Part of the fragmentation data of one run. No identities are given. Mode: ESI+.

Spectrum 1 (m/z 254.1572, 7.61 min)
strong (>30%): 195.1122
medium (5-30%): 98.0594 136.0620 152.1101 154.0704 167.1171 168.1202 169.1303 196.1142 197.1299 254.1570
weak (<5%): 96.9944 108.0537 110.0708 115.0873 124.0782 137.0602 146.0481 149.0216 153.0657 154.1120 179.1049 185.1041 194.1264 208.0580 220.1181

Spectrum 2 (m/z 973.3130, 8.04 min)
strong (>30%): 163.0583 325.1111
medium (5-30%): 97.0321 127.0397 145.0487 146.0522 163.0925 180.0917 181.0650 185.0433 197.1327 289.0968 307.0952 326.1185 347.0931 361.0948 370.8027 378.0282 383.1473 385.0292 451.1512 460.7213 487.1828 494.6662 532.9077 567.0439 645.1475 663.1592 671.2269 695.6591 920.3002
weak (<5%): 232.9675 247.0774 483.2332

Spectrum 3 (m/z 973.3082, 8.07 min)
strong (>30%): 163.0596 325.1133
medium (5-30%): 97.0334 127.0370 132.0822 145.0459 164.0782 166.0600 247.0807 289.0901 290.0922 299.1019 307.1112 326.1127 415.1137 485.4665 502.0831 534.9653 545.7552 571.1124 664.8354 684.0060 684.1677 962.4910
weak (<5%): 329.1801 436.8173 487.1602 613.1917 629.9861 810.8127

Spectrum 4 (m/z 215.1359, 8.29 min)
strong (>30%): 125.0716 173.1064
medium (5-30%): 103.0537 110.0697 114.1094 116.0560 117.0169 118.0842 126.0397 126.0797 130.0618 132.0771 133.0759 141.1223 148.0826 158.0838 160.1089 168.0867 171.0857 178.0574 195.0747 198.0998 199.0551 202.9646

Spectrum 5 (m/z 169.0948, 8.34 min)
strong (>30%): 169.0968
medium (5-30%): 97.0436 98.0649 110.0737 113.0337 113.0964 114.1118 124.0770 141.1038 145.8195 151.0270 167.0759
weak (<5%): 112.0232 151.0828 152.0827 153.0706 154.0677

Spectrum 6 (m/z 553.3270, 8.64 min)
strong (>30%): 212.1025 229.1547
medium (5-30%): 110.0695 120.0807 136.0751 167.0787 183.1492 184.1073 186.1238 195.0760 197.1279 211.1462 213.1026 230.1590 235.1095 239.1377 267.1315 280.1647 309.1455 310.1437 325.1843 326.1691 343.1995 423.2265 440.2477 441.2533 529.2996 553.3340
weak (<5%): 129.1005 141.1010 155.0811 181.0988 187.1079 223.1088 308.1567 319.1645

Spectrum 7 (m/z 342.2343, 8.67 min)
strong (>30%): 183.1482 229.1536
medium (5-30%): 98.0989 166.0961 167.1527 184.1522 195.1464 211.1431 230.1592 245.1863
weak (<5%): 113.1122 114.0915 120.0797 129.1016 130.0481 130.0835 139.0500 165.1468 175.1231 183.1129 185.1076 185.1308 197.0925 197.1252 199.1802 207.1240 212.1436 213.0825 223.1431 243.1662 246.1866 251.1472 254.1449 296.2034 325.1825 340.2210

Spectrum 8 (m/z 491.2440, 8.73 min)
strong (>30%): 120.0800 199.1064 201.1198 217.1335 227.1052 229.1210 245.1276 263.1404 344.1823
medium (5-30%): 110.0699 127.0487 129.0994 136.0780 155.0768 155.1182 159.0886 165.1019 167.0876 171.0770 183.1124 183.1505 187.0690 211.1117 213.0850 213.1235 229.1529 230.1201 233.1218 235.1041 244.1643 247.1227 261.1252 262.1332 326.1629 326.2039 491.2471

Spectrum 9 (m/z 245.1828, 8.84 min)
strong (>30%): 144.0805 151.1234 197.1296
medium (5-30%): 109.0794 120.0835 132.0821 141.0664 145.0849 152.1225 155.0794 160.0772 169.1365 181.0960 198.1327 202.0801 243.1328
weak (<5%): 95.0622 95.0851 96.1054 99.0149 110.0797 111.0905 117.0695 129.0628 143.0827 145.0074 156.0835 158.0994 162.0614 169.0861 170.1031 184.1119 204.1215 212.0866 227.1388 237.0336

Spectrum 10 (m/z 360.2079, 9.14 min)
strong (>30%): 201.1230
medium (5-30%): 128.1059 132.1060 142.0862 152.0664 155.1190 158.1005 165.0964 181.1020 183.1079 184.0981 188.0625 197.1283 209.0521 211.0951 229.1122 233.1341 243.1327 249.0856 288.0924 299.1152 358.1183 358.1869
weak (<5%): 114.0859 137.0613 138.0895 148.0836 185.0644 227.0621 228.0662 232.1068 246.1799 258.1786 269.9417 296.1636 311.9424

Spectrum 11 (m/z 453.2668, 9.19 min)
strong (>30%): 211.1442
medium (5-30%): 120.0814 132.1014 197.1286 212.1492
weak (<5%): 129.0652 198.1337 243.1353

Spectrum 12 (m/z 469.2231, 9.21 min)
strong (>30%): 181.0970 197.1292 209.0893 243.1345
medium (5-30%): 98.1005 102.0540 132.0998 152.0441 153.0959 155.0829 155.1189 175.1217 178.0697 180.0594 182.1020 190.0724 191.0530 191.0753 197.0927 208.0810 210.0911 211.0956 214.0377 215.1354 216.1034 223.1453 225.1226 226.0628 236.0842 244.1277 254.0856 255.0941 313.1599 327.1824 338.1283
weak (<5%): 156.0699

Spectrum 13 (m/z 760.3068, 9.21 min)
strong (>30%): 203.1022 213.0872 284.1253 487.1798 518.2599
medium (5-30%): 136.0616 169.0954 204.1052 211.1452 214.0902 227.0713 229.1536 230.1128 247.1058 256.1316 274.1348 285.1306 328.1214 348.0685 372.1644 419.1891 443.2206 468.2050 469.2114 486.2155 488.1790 519.2629 530.2225 534.3581 558.2208 622.0387 716.3763 757.3888
weak (<5%): 254.0934 520.2668 559.2291

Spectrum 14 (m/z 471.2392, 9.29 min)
strong (>30%): 148.0619 197.1273 247.1301
medium (5-30%): 102.0514 110.0387 112.0495 120.0780 129.0661 130.0494 132.0992 136.0889 152.0516 167.0472 169.0947 169.1303 170.0489 181.0555 195.1539 198.1317 203.1010 211.1104 211.1440 225.1242 227.0951 227.2140 230.1241 241.0809 243.0681 245.1095 246.1144 249.1163 272.1047 312.1584 326.1695 351.6927 417.2561

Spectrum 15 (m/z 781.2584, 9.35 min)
strong (>30%): 772.7646 781.2665
medium (5-30%): 131.0807 287.0866 328.1592 390.2040 500.1744 741.7390 750.2568 750.7603 751.2686 759.2723 759.7641 763.2552 763.7587 772.2626 773.2667 773.7692 777.7743
weak (<5%): 152.0513 224.0763 229.1542 244.1249 279.0919 301.0721 372.1932 399.2041 439.2574 482.1627 663.7070 716.2158 719.2632 728.2480 741.2289 760.2751 764.2603

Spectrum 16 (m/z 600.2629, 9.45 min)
strong (>30%): 181.0954 197.1267 209.0916 215.1377 229.1536 338.1357 423.2261
medium (5-30%): 102.0535 150.0574 151.0620 174.0689 182.1026 183.1505 198.1320 210.0871 211.1076 216.1527 226.1141 233.1302 243.1351 259.0885 263.1385 264.1441 301.1524 310.1390 322.1749 339.1391 405.2087 406.2133 424.2215 451.2165 463.1910
weak (<5%): 184.1137 210.1085 244.1279 266.1141

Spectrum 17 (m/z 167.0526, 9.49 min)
strong (>30%): 133.0150 151.0232
medium (5-30%): 97.0812 115.0064 124.0653 125.0825 134.0150 149.0427 152.0243 153.0239 165.0121
weak (<5%): 96.0458 104.9812 105.0550 115.8437 116.0038 116.0412 120.0824 133.0858 137.0713 162.9679

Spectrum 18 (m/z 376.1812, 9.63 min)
strong (>30%): 120.0797 183.1123
medium (5-30%): 103.0544 107.0507 121.0815 135.0784 138.0886 147.1192 155.1203 166.0843 197.1297 198.1323 209.1175
weak (<5%): 119.0398 120.1077 131.0493 132.1021 133.0326 147.0446 157.0812 167.0889 181.0963 189.1030 197.0133 201.1221 207.1457 215.1277 227.0556 229.1125 231.1325 244.1633 245.0885 258.0635 265.1097 297.0920 312.0941

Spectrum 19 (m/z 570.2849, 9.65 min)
strong (>30%): 263.1380 360.1905
medium (5-30%): 126.0556 136.0619 195.1127 225.1189 264.1423 308.1604 361.1924
weak (<5%): 98.0597 120.0809 166.0859 183.1100 211.1040 230.1153 314.1852 362.1942

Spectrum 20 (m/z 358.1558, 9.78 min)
strong (>30%): 197.1282
medium (5-30%): 95.0640 118.0606 121.0575 127.0370 128.0694 129.0644 131.0672 134.0460 136.9308 141.0665 152.0499 154.1634 163.0826 165.1026 167.0741 168.0777 169.1371 186.0211 187.0563 198.1081 198.1347 207.1148 208.0918 209.0785 212.0894 213.0173 213.1148 225.1216 235.1394 245.1163 256.2318 267.2792 269.1494 275.1183 304.0078

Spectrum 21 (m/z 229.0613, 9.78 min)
strong (>30%): 212.0381
medium (5-30%): 100.0745 108.0412 109.0514 109.0988 124.0227 125.0303 125.0691 130.0655 138.0451 138.0895 144.0869 158.0255 165.1354 170.0298 185.0484 186.0517 188.0467 213.0391 227.1729 229.0642
weak (<5%): 104.9944 107.0851 112.0480 121.0622 140.0498 151.9821 159.1218 164.1427 166.1199 169.0682 171.0620 201.0529

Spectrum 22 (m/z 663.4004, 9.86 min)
strong (>30%): 229.1544 322.1774
medium (5-30%): 183.1480 197.1258 230.1564 323.1810 439.2931
weak (<5%): 130.1010 184.1541 231.1502 239.1418 303.1015 330.0591 342.2350 380.1432 407.2693 408.2577 622.0308 661.7534

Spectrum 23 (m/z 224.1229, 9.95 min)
strong (>30%): 120.0105 120.9935 178.0208 190.9985 209.0086
medium (5-30%): 98.0974 102.9839 120.0422 132.0104 134.0246 179.0505 185.0979 194.9965 196.9824 209.0340 210.0104

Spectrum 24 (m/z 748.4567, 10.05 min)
strong (>30%): 212.1620 341.2054 454.2903 567.3751
medium (5-30%): 102.0587 120.0819 136.0594 184.1701 213.1633 215.1348 217.1220 227.1754 263.1360 299.1747 315.1652 339.1411 342.2086 355.2310 369.1992 396.2751 417.1348 426.3057 452.2806 455.2915 470.3017 502.2966 503.3264 536.2124 568.3756 578.3553 611.3530 615.3911 695.4420 695.9253 695.9597 696.4533

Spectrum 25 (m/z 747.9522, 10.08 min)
strong (>30%): 184.1689 212.1620 341.2068 454.2860
medium (5-30%): 115.0863 120.0789 202.1225 213.1613 243.1338 245.1035 249.1586 263.1400 297.1559 297.1890 302.1122 329.1584 342.1994 356.2187 369.2133 417.1414 426.2893 455.3016 482.3067 484.2766 497.2664 501.3102 567.3668 568.3779 577.8715 667.4478 681.9296 682.4485 683.4459 695.4382 695.9338 724.4377

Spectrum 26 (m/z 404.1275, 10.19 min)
strong (>30%): 136.0608
medium (5-30%): 97.0255 117.0442 119.0323 123.0434 134.9025 137.0596 137.0986 138.0727 141.9516 151.0399 158.0627 164.9963 172.0546 179.1138 183.1497 184.1237 203.0495 213.0184 225.0429 226.0998 228.1052 232.0714 234.0172 235.0512 240.0348 268.0619 277.1326 288.1200 292.2305 301.1519 325.1309 326.2470 338.1115 356.0625
weak (<5%): 192.9898

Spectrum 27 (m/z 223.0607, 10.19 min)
strong (>30%): 161.9852 172.0110 191.0014 207.0302 209.0145 211.0050
medium (5-30%): 120.0392 121.0676 125.0679 129.0721 137.0735 143.9516 144.0812 165.0276 176.0689 176.9839 178.0279 179.1181 184.0941

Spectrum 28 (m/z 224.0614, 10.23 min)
strong (>30%): 189.0214 190.9983 207.0320 209.0105
medium (5-30%): 95.0858 112.0496 115.0547 121.0134 121.0447 131.0836 134.0591 135.0313 137.0721 148.1078 149.0437 151.0209 152.0539 153.0376 162.9646 163.0762 164.0432 164.1040 176.0459 178.0260 179.1454 193.0278 196.9706 206.1737 208.0372 208.1614 210.0095

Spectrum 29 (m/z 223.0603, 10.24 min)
strong (>30%): 152.0542 178.0269 190.9976 207.0302 209.0099
medium (5-30%): 119.0785 131.9127 132.9561 150.0969 151.0363 161.1052 164.0874 167.0411 179.1144 188.0860 192.0011 204.0098 221.1140

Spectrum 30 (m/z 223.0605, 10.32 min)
strong (>30%): 191.0013 207.0327 209.0123
medium (5-30%): 119.0841 150.0356 150.0831 151.0950 165.0299 169.0362 178.0414 184.8583 190.9597 191.9996 198.9557 206.9998 208.0289 208.0792 208.8060 210.0164 211.0074 212.9635 216.9711

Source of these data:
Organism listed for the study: Colostethus panamansis
Instrument: maXis
This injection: setting: ventral skin; extract: ethyl acetate; medium: R2A broth
Data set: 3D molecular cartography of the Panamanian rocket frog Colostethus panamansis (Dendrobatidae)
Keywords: Colostethus panamansis, 3D molecular cartography, skin-associated bacteria
MassIVE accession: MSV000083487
